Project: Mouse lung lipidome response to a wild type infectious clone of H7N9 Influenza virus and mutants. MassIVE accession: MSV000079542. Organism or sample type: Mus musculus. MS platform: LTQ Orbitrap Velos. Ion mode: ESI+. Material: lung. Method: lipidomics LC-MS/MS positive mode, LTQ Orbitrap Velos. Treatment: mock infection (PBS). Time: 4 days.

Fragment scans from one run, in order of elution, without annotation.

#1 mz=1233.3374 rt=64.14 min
267.9964 3105
355.1190 2996
371.3060 5575
446.1158 10000
584.2631 3943
629.8732 2984
838.9419 3193
857.5764 3683
928.1628 3495
973.1008 3223
1011.1144 4945
1033.2314 3625
1055.6448 3069
1098.7651 2941
1114.8762 3629
1159.3149 3432
1174.2998 3034
1214.9843 3353

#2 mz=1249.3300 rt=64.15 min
315.3867 2658
371.0000 4236
672.4272 2924
707.4572 6677
771.2736 4475
784.6964 3453
836.7756 10000
872.7479 2715
950.2815 2684
967.2894 5162
967.9209 5149
1054.9708 5351
1063.9653 3479
1116.0657 6466
1161.2200 2950
1189.9630 9579
1214.2350 4471
1232.2670 6620

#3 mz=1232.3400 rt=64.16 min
355.2289 2970
445.2294 2307
447.1137 1146
504.7609 1122
809.6356 1813
823.9507 1642
835.8347 2748
851.8719 1386
874.7849 1623
891.6831 1911
975.9014 1493
990.9910 1493
1045.9441 1400
1059.9740 1239
1061.0540 1146
1150.6576 1587
1172.2036 3296
1214.2694 10000

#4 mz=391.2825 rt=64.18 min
71.0856 1129
113.1050 3345
148.9951 9551
166.9607 1989
261.0106 2047
279.1220 10000
373.3175 913

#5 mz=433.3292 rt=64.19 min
85.1150 3323
99.1055 1592
127.0646 6250
141.1013 6528
148.9633 1436
208.9669 520
210.9326 601
275.0785 10000
289.1031 9868
293.1639 2874
307.1898 2585
318.9565 644
320.9400 4656
322.0027 319
322.9090 3193
345.1451 564
414.6993 388
416.3459 437

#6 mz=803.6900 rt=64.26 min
183.9752 10000
184.9528 2213
186.0079 721
547.5021 992
549.6063 775
575.5081 295
661.7596 395
662.6809 4475
679.6958 271
743.4012 305
759.5798 298
760.6012 760
784.7753 1084
785.7568 2522

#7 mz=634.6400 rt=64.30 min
121.1010 203
252.2678 1115
253.2713 1238
254.2750 292
264.2680 8418
265.2712 10000
266.2746 2839
268.2993 578
282.2785 2153
283.2818 2474
284.2849 684
369.3910 337
615.6242 293
616.6319 694
634.6415 459

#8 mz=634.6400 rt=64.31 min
264.2855 5273
265.2681 5210
266.2843 954
282.2760 718
283.2928 621
368.4073 344
369.4189 518
603.7169 1422
604.7461 980
615.6921 10000
616.6531 5903
617.4311 307

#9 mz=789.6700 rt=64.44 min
183.9505 10000
184.9231 1353
185.9446 256
604.6016 883
770.7744 288
771.7109 1273

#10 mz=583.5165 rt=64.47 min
267.1536 4246
285.2563 8148
311.1344 1033
327.2576 2531
337.3111 1117
339.2849 1030
369.4226 1260
451.3354 1139
453.3825 1073
509.3797 1630
520.3758 3133
523.4548 5293
525.3149 1770
537.6581 1204
538.5044 2146
539.4741 1132
565.5887 10000
566.5724 2801

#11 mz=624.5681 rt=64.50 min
221.0463 2161
269.1828 1993
283.2475 1123
295.0514 2325
311.3149 779
337.2870 933
338.3134 1158
369.1412 1802
439.4198 868
512.4282 809
551.4769 851
561.4978 3704
564.5150 1041
568.4285 4158
579.6093 3438
589.4954 804
606.7350 10000
607.5575 5732

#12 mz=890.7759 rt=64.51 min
100.1117 276
109.1005 315
120.9651 307
124.9991 352
146.9811 4116
184.0724 10000
207.9975 982
216.8636 211
317.2129 241
339.2445 258
355.0724 229
396.1690 207
571.4734 226
685.6085 1682
707.5913 3423
803.5482 465
831.5802 438
862.7509 210

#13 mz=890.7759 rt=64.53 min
549.5638 1138
563.5916 1152
575.5807 3354
577.6121 1688
589.6566 1769
590.5475 1152
591.5789 3743
603.5966 1176
617.6467 2010
705.7109 1593
707.7668 1929
803.6946 1125
827.7946 7158
831.6615 10000
832.7469 1362
845.7615 3462
872.8008 3579
873.8922 1724

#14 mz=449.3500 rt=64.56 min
99.0996 2009
100.1078 1569
141.1040 6812
142.0868 5977
143.1213 1794
148.9599 679
289.2566 3140
290.1632 9082
291.1644 10000
307.3162 883
308.2088 2424
309.1887 3538
361.3614 542
389.3201 961
403.6515 520
431.4262 4666
432.2568 1121
433.1533 1182

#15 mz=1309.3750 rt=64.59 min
341.0873 2168
429.2061 10000
430.2216 3611
503.0092 3481
1061.9386 3501
1120.0486 2461
1166.5717 2539
1167.4612 2188
1192.2054 2114
1208.1193 4224
1236.0714 6870
1251.1653 3003
1259.7969 3953
1260.8206 2297
1261.5087 7866
1275.6548 8496
1279.6388 1984
1292.4592 3828

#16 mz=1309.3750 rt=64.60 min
281.1180 2419
356.0700 3071
545.3979 1028
578.0750 1198
681.7114 1238
941.9130 991
1006.9612 1644
1042.9575 1396
1063.6265 1322
1078.1948 942
1080.8805 2405
1250.3689 2191
1251.0631 1881
1259.0662 3850
1260.3956 10000
1273.9058 972
1274.5131 2244
1291.5747 1321

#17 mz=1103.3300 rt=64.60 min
149.0443 473
163.0599 355
207.0289 206
223.0632 1077
224.0616 257
225.0438 515
237.0783 10000
238.0790 3330
239.0751 2057
240.0764 306
311.0997 248
312.0951 248
330.3839 256
565.2490 211
648.4308 201
856.3128 204
877.4586 219

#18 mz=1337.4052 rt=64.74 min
281.0901 7583
328.0384 2527
340.9496 2330
342.3039 2430
355.1350 2734
429.2375 10000
430.1446 2556
503.1483 2991
504.2589 2389
505.1251 2390
577.6936 3999
738.5050 2922
889.4054 2998
1080.1564 3391
1131.9108 3972
1165.9901 4368
1275.3401 4036
1320.1895 8076

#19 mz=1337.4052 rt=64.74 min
281.2296 2397
341.1134 2876
342.0482 1838
355.1553 8062
356.2274 7886
370.4046 2142
429.1576 9111
429.9584 1597
503.3660 3367
504.2325 5923
545.0850 1781
998.9049 1565
1195.8813 2834
1260.5299 7788
1263.2195 2595
1274.3823 10000
1306.2291 1765
1320.2335 1892

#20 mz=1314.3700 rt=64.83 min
938.0392 7266
1009.0618 7251
1254.3618 6650
1269.9253 9399
1295.9901 10000
1297.2015 9414

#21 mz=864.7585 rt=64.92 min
549.5325 1050
551.5737 507
563.5214 1653
565.5283 847
577.6425 1052
590.5348 1160
591.5972 2487
592.5494 889
593.5369 1293
679.6470 610
681.7532 1394
723.8090 405
804.7230 406
805.6703 10000
806.6431 489
819.8307 604
846.8727 631
847.8151 1377

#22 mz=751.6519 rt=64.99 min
184.0732 395
364.2370 879
365.3002 701
390.3015 818
391.3698 925
608.6560 1558
610.6871 483
626.6613 450
627.6149 10000
628.7616 930
649.6340 642
653.7634 808
688.7593 518
705.5938 548
706.5956 5737
708.5671 862
733.7036 2491
734.8003 539

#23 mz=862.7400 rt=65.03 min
547.5493 361
549.4945 2405
561.5298 317
563.4541 2917
565.5153 2242
575.5057 3020
577.5464 298
589.5076 10000
591.5210 4255
617.5175 1076
655.5969 428
677.5378 1030
775.5109 812
803.7229 1190
817.7784 772
844.8436 874
845.7229 3508
862.7495 1204

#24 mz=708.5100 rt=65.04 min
184.0725 1332
185.0761 363
495.2638 2194
551.3262 7573
607.3889 10000
663.4508 4741

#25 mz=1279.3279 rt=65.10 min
327.0256 3708
341.0355 4709
355.2217 8662
356.1951 5874
357.0952 9038
371.1479 9961
429.1904 7837
430.4228 9146
431.2208 9287
445.1213 10000
446.1558 8237
641.5017 3030
1092.6472 2566
1146.1196 5854
1182.3774 2537
1220.4303 3491
1221.5193 2737
1262.1803 7163

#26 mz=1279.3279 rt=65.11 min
281.0221 3384
325.0906 2703
328.1519 1646
341.0945 5093
342.1099 4805
355.1038 9761
356.1635 4614
371.1165 8374
429.3465 5117
430.1425 2147
445.1232 10000
446.2260 6509
503.1428 3203
901.2037 1664
1093.2687 2128
1228.0063 1664
1261.3507 3762
1262.1647 1758

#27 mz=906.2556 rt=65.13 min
149.0444 4758
167.0548 1190
221.0836 6025
225.0421 4070
239.0941 3149
281.0503 3503
285.0087 3433
295.1025 467
299.0608 4958
341.0168 5352
344.9753 917
355.0689 10000
359.0275 8564
400.9836 1464
415.0354 1715
418.9939 871
429.0874 3159
475.0013 494

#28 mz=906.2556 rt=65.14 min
221.0367 260
266.9808 639
281.0511 1125
324.9935 285
341.0206 2437
355.0738 4824
355.7786 286
429.1285 10000
503.1322 627
889.1448 501

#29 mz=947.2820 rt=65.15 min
602.0830 4069
618.6411 2669
627.6121 3375
689.6211 3055
765.6244 3272
784.8362 3334
785.7709 4067
825.5458 2970
836.9032 2847
846.9050 2864
873.0577 2811
882.9080 3958
883.9768 10000
884.7898 2987
902.0959 3999
915.6370 3898
929.2458 4331
929.9961 7041

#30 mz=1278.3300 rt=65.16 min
267.0555 1560
281.0661 3110
325.0509 1355
327.0061 1188
341.0339 8169
355.1547 7939
371.2319 7412
429.1623 7588
445.1995 10000
503.2611 1544
519.2969 1209
749.4752 1038
849.9583 924
1084.4412 1063
1192.6594 1008
1218.2053 1145
1220.7188 2423
1262.6211 968

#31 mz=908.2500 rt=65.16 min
149.0443 7124
221.0835 8086
225.0421 5977
239.0940 3916
281.0500 3855
285.0085 3977
299.0606 5679
341.0166 5000
342.0172 2581
343.0152 2629
355.0687 10000
356.0692 4622
357.0666 5317
359.0275 8765
360.0278 3958
361.0247 4507
429.0875 2544
431.0856 2095

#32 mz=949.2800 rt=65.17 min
202.9890 2657
311.3627 1585
364.8530 1803
451.3471 1841
550.1891 1544
648.7955 2405
659.5691 1906
725.9689 2367
801.0566 1532
838.7592 2615
864.6979 10000
867.8864 1541
885.7828 1994
888.0276 2287
891.6854 2501
912.8661 2553
931.0714 4628
931.9167 6728

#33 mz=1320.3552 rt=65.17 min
450.5498 3564
735.8359 5195
879.9797 3350
916.9927 4180
988.2999 5171
1032.1765 6094
1065.8817 3572
1097.3022 7734
1111.7976 3694
1181.3026 8735
1195.3583 4138
1240.7253 10000
1259.0472 3538
1261.1375 3628
1264.2695 3435
1289.1276 5605
1303.5204 4380
1304.3182 8022

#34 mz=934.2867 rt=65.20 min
311.2712 2168
355.1560 2364
429.0718 2306
576.9254 3492
651.6428 2044
653.5337 3872
668.5260 2198
772.8088 2990
774.2716 1909
832.7052 2104
833.8485 2966
838.7596 2002
870.9460 7272
873.7534 1818
874.6782 3522
889.0157 3336
916.2493 10000
917.2284 2570

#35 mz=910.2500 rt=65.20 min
149.0443 9595
221.0835 8604
223.0799 3848
225.0421 7363
239.0940 4460
281.0500 4465
285.0086 3584
299.0606 5254
301.0579 4456
341.0166 3691
343.0143 6079
355.0685 6919
356.0693 6309
357.0665 10000
359.0286 7378
360.0282 4937
361.0252 9351
431.0852 3650

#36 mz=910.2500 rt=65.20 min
266.9549 618
281.0033 959
282.9928 1069
340.9867 1437
341.9889 1042
342.9804 2449
343.9758 755
355.0615 2686
356.0411 2480
357.0453 4727
358.0364 1736
359.0151 1000
429.1032 3655
430.0710 4954
431.0729 10000
432.0766 4177
433.0641 3521
893.0682 1187

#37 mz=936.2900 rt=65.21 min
303.9389 2365
306.0484 3970
341.0693 1564
429.2470 2386
431.1422 3997
653.7640 2576
654.5695 3799
655.4257 4314
683.3247 2618
684.3427 2045
872.5140 1653
874.8745 2105
876.1290 2400
881.6935 1823
891.9564 2317
917.7397 4916
918.6986 10000
920.5405 2609

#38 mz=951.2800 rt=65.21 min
237.1194 5430
464.1002 6649
465.3752 4673
544.4396 5417
796.9535 4059
835.6495 5683
838.1111 4108
848.8082 4259
865.8539 5618
866.7352 5667
891.8468 6007
903.1191 5917
907.1100 5651
907.9587 4656
914.9144 5732
933.1951 5454
933.9490 10000
948.5470 4992

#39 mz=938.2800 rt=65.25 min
305.9271 6519
307.0541 2407
430.1031 1264
498.4643 1059
601.6138 1040
619.5119 1025
640.5309 1846
797.7793 1235
820.7745 3295
838.0514 1148
851.6357 1770
877.5106 1458
878.6204 3292
879.9331 3109
894.9933 1016
902.6548 2457
919.6577 10000
920.8911 7860

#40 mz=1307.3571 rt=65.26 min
341.1253 1679
355.1154 2619
445.1500 1627
578.2262 3171
742.1974 1891
975.2125 1633
1007.1276 1566
1028.3162 1678
1137.3685 2018
1222.1947 2378
1233.0532 3679
1247.4362 6081
1248.3083 4273
1254.1259 2335
1262.4670 1792
1272.4370 2267
1289.2405 10000
1290.2572 2841

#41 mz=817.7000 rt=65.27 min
184.0442 10000
185.0248 1713
186.0500 475
757.6901 282
798.8195 1141
799.7998 1636

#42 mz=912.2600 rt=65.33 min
149.0444 8217
151.0411 4485
221.0838 6635
223.0800 5062
225.0422 4751
227.0387 4211
299.0608 3535
301.0580 5384
343.0147 6112
355.0689 4130
356.0688 4475
357.0668 10000
358.0670 6246
359.0616 5863
360.0291 4492
361.0251 9449
362.0251 5844
363.0227 4907

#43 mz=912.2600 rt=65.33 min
283.0067 1469
342.9977 2871
344.0060 1918
345.0066 1815
355.0636 2060
356.0641 2306
357.0708 5926
358.0571 3935
359.0579 3484
429.1173 2077
430.1154 3839
431.1118 10000
432.1079 8284
433.0969 9232
434.0797 3497
435.0871 1509
895.1104 1575
912.2494 9123

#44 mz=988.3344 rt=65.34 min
658.4827 2491
731.8694 4075
751.7926 2384
799.7058 4238
801.8080 3027
826.6036 3777
837.7819 6445
838.6520 4180
849.7482 2556
859.8759 4077
909.1176 5151
926.1538 3745
943.9128 3218
953.0233 4817
953.9744 3025
970.8630 4001
971.8501 10000
972.7845 3894

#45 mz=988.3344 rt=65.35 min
546.2535 1931
805.6638 2045
812.8602 2220
826.6862 4161
832.8391 2179
853.9816 2093
885.2303 2362
885.9570 2423
889.5369 2628
905.5236 2677
911.6919 2144
925.3123 3427
928.9619 2289
933.1785 3435
942.9370 3837
969.9119 7463
971.0245 10000
972.0024 5500

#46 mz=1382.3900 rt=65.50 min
496.2225 1584
655.6948 6025
1062.0190 4247
1123.1088 5872
1170.1675 10000
1199.9819 1805
1224.0621 4690
1240.8973 3138
1264.0775 4910
1280.4255 2347
1352.8359 1380
1366.3020 2878

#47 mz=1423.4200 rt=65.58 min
574.6082 6123
676.6158 762
798.6499 522
813.4220 1990
815.8529 1077
821.3706 2957
822.6494 3113
827.4176 1667
849.6882 2627
856.4653 1242
874.7493 2644
882.8859 2256
1237.1748 665
1333.1528 1049
1335.1642 1482
1405.2804 10000

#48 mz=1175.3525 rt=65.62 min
149.0437 311
163.0596 448
221.0829 289
223.0626 734
225.0434 256
237.0782 10000
238.0787 1956
239.0746 1231
299.0590 206
311.0968 548

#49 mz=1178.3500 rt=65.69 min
163.0599 466
181.0712 215
221.0821 318
223.0630 913
225.0433 314
237.0783 10000
238.0790 3572
239.0750 3179
240.0757 601
311.0986 629
312.0950 239
1121.8396 225

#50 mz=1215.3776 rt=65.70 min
457.6741 4519
589.1893 4631
613.2571 9219
652.8325 4753
810.7811 5200
838.4824 9673
880.7400 4714
886.1133 6602
900.7474 6499
1057.9752 4319
1094.1410 6279
1109.9259 6387
1131.8134 9448
1155.9937 8027
1158.2419 6860
1172.2939 5762
1173.4589 8652
1199.3939 10000

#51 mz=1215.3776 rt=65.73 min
602.7363 1919
675.0165 1940
732.6682 2263
830.2185 2278
839.0449 4456
900.7871 2102
901.8352 3853
907.0034 3174
973.7908 2670
980.1415 1833
1055.9989 1786
1142.2852 1817
1154.7751 3410
1156.1554 3939
1180.1987 1966
1182.0009 1830
1197.1810 10000
1198.2141 8190

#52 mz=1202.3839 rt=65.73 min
355.1718 2086
414.0720 1470
429.1866 2150
807.5599 1427
837.7150 1160
904.5791 1249
942.1602 1202
945.9731 1192
972.7861 1378
1041.0930 1346
1095.5360 1428
1125.4663 3599
1126.4515 10000
1143.0896 2072
1158.2970 1652
1171.2264 1796
1185.1614 1688
1185.9639 4543

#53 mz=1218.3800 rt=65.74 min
325.1312 4724
427.3099 3697
429.0931 4376
641.7203 2565
778.6401 2745
815.6206 2968
838.2314 7068
867.0438 6970
992.4929 6604
1026.8230 4797
1028.0605 6600
1043.6620 3148
1059.0186 4307
1085.7621 4579
1129.9752 4336
1131.0780 6030
1175.1425 4488
1200.1366 10000

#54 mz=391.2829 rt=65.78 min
71.0935 1031
113.0788 3240
148.9980 9351
167.0298 2024
260.9700 2352
279.1404 10000
373.2706 1108

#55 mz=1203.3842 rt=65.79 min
356.0950 3455
579.4605 2720
691.7497 2510
819.7360 3394
836.7264 3042
837.7583 2435
838.8030 2913
901.5959 3091
923.9501 3059
978.2214 2362
1026.7207 3938
1116.9956 4045
1128.3397 5859
1145.9969 8545
1162.2660 5000
1187.2316 10000
1188.0002 4419
1189.1328 4407

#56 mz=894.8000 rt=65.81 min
549.5123 4116
551.5503 4143
575.5017 8086
577.5440 10000
579.6313 505
593.5450 806
611.5518 491
612.4808 468
613.5691 1078
615.6115 376
639.5145 629
641.6259 417
709.6349 467
809.6788 972
831.7699 3093
836.7804 615
876.9078 1006
894.7960 6841

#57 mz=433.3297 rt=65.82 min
85.0817 2668
127.0630 5835
141.0568 5752
148.9975 1803
208.9415 413
210.9167 554
239.1117 352
275.0694 10000
289.1621 8120
293.1770 3228
307.1424 2235
318.9441 411
320.8983 4146
322.9288 2927
345.1525 524
388.3069 419
415.2910 2477
416.3417 627

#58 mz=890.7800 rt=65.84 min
549.6150 1141
551.5702 541
575.5658 6519
577.5898 2437
589.5518 3735
590.7434 531
591.5516 10000
593.5831 1454
603.5690 2386
617.5741 7085
619.5768 5884
707.7506 581
827.9471 338
831.6896 2759
845.7002 4912
855.8026 615
873.0145 1119
873.8368 1799

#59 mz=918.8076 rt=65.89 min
575.5296 6846
577.6331 2222
590.6035 1102
591.6252 10000
593.4960 1349
601.5840 2783
603.6073 3120
616.5438 1509
617.5660 6865
619.5751 5859
756.6610 3105
833.7848 1366
855.7654 3362
858.8839 941
859.7856 1355
872.8278 1819
873.8124 6289
900.7435 4236

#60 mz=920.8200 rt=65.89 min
109.0942 386
123.1141 451
179.1022 411
184.0724 10000
194.0171 398
199.2093 412
317.2069 1644
318.2110 991
338.8995 437
371.2380 381
571.1147 400
584.4750 418
619.8983 425
637.4741 1299
638.4793 2671
715.8129 435
817.8972 426
845.7834 408

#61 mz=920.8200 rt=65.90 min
573.5814 533
575.5546 6938
577.5975 4907
591.6802 293
593.6313 750
601.5632 7134
602.6864 300
603.6145 4185
605.6149 340
619.6646 981
638.6425 534
835.7554 2454
838.7803 1569
839.9172 1038
857.9248 10000
875.6464 671
902.8286 1802
903.7048 287

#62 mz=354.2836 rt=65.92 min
103.0759 10000
175.0567 6904
337.2252 3035

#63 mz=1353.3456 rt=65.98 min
325.0146 1378
326.1713 1531
341.0100 10000
342.0770 2681
355.0658 8198
356.1418 3447
371.1443 6323
429.0580 4883
430.1460 3003
445.1699 6191
446.1957 2959
503.2486 1698
519.0122 3770
912.7854 1595
1195.3278 1768
1252.3073 1527
1293.3101 3418
1335.3234 5127

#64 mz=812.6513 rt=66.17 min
184.0713 1283
197.0260 709
208.0136 603
390.2923 222
605.5355 323
627.5889 10000
628.3475 396
629.3855 492
671.7911 604
714.6792 308
725.5973 466
752.6873 609
753.5842 2781
777.7806 478
793.8444 386
794.7738 920
795.6766 3167

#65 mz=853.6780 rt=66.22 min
97.0290 368
109.1012 434
120.9668 689
137.1256 371
162.9547 1373
164.0074 1543
184.0725 10000
185.0763 873
425.3983 574
426.3929 415
451.8384 374
453.8747 424
462.7693 403
605.5947 410
670.6151 1355
690.6509 1333
712.6288 2494
794.5854 516

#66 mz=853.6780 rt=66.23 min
184.0465 443
580.5239 343
597.5567 252
670.7606 475
686.6500 231
711.7871 493
712.7069 10000
713.5818 279
793.5977 404
794.6859 9282
795.9073 371
810.1011 596
810.7760 2411
821.7443 232
835.7656 2046
836.8231 1077

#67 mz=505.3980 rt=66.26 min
220.9005 1265
223.0479 1340
281.0295 5786
282.0787 3118
283.0241 8315
342.0309 887
343.1742 2296
417.2177 3955
443.4944 872
445.2690 2169
447.2785 1675
448.2025 905
449.4934 869
460.2142 4678
469.4777 1943
487.4523 10000
488.4404 2300
496.7529 2100

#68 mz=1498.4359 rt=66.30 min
467.4036 850
599.4478 1029
850.3480 854
873.6451 1021
875.5521 3528
878.5233 1190
879.5377 4229
880.7705 1077
897.5710 10000
898.6093 1517
899.5039 1868
900.5040 1257
903.5406 2380
921.5391 895
1217.8610 823
1337.3002 1099
1378.4701 1669
1480.6461 2249

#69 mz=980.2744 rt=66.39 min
149.0442 7798
167.0546 1843
221.0834 7646
225.0420 6226
239.0939 3872
281.0500 6768
285.0086 3640
295.1015 626
299.0605 10000
341.0166 5356
344.9753 2090
355.0684 9023
359.0272 9004
400.9829 1176
415.0352 4272
418.9937 599
429.0876 2277
475.0034 629

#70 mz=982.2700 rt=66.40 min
149.0443 10000
221.0837 9404
225.0417 6572
239.0942 4385
281.0499 7446
282.0520 2458
285.0084 3308
299.0610 8198
300.0608 2349
341.0166 5439
342.0180 2473
355.0688 7588
356.0687 3115
357.0661 2668
359.0264 6846
360.0272 3193
361.0255 3892
415.0356 3208

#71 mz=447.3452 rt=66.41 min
85.1149 1539
99.0836 1447
141.0939 6587
148.9688 535
287.7071 249
289.0869 10000
307.1816 3196
431.2259 318

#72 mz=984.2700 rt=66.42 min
149.0443 10000
221.0834 6914
222.0840 3245
223.0797 3203
225.0418 6816
239.0936 3499
281.0498 5977
283.0471 3352
299.0607 6567
300.0604 3613
301.0577 5571
343.0158 3274
355.0675 4958
356.0685 4177
357.0671 5640
359.0275 5664
360.0282 4075
361.0249 5845

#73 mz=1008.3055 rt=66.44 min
280.9541 3411
341.1161 2744
430.1310 3706
647.4378 3215
661.7258 3843
726.5258 5146
755.3348 2668
756.4662 2676
795.3734 3167
841.9623 10000
864.8752 5396
867.6917 2612
869.2405 3633
913.8735 3105
922.2179 8140
950.1149 4382
972.8948 3716
991.0688 6626

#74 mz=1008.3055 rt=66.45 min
281.1094 4000
340.9177 5445
429.1016 7730
433.3934 2053
503.2353 8652
616.8542 2210
696.3527 1683
735.5917 1773
737.9391 2188
808.0282 2152
884.7766 2433
920.6979 2307
926.6128 1942
932.1265 2313
948.9999 2696
949.9465 1760
990.1228 10000
990.7927 1754
